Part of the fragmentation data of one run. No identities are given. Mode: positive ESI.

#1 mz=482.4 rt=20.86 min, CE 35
283.2 82
465.0 100

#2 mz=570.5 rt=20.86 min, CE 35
177.1 2
283.2 2
327.2 2
371.2 100
541.7 3
553.0 29

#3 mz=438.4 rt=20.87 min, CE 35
239.1 29
421.0 100

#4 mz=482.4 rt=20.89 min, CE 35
283.1 93
464.5 12
465.1 100

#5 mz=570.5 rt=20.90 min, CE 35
177.1 2
371.2 100
541.4 3
553.0 30

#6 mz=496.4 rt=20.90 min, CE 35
177.1 2
283.2 100
297.2 3
450.9 2
478.5 21
479.2 96

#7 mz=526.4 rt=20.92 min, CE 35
327.2 100
509.0 57

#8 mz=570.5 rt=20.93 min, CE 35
177.0 2
283.2 2
327.3 2
371.2 100
553.0 29

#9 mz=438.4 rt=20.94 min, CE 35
239.1 29
421.0 100

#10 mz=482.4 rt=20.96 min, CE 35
283.2 95
464.4 12
465.1 100

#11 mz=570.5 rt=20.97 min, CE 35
177.1 3
327.2 2
371.2 100
541.5 3
553.0 27

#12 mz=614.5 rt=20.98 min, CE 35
221.1 3
265.1 2
327.3 3
371.2 3
415.2 100
596.3 2
597.2 20
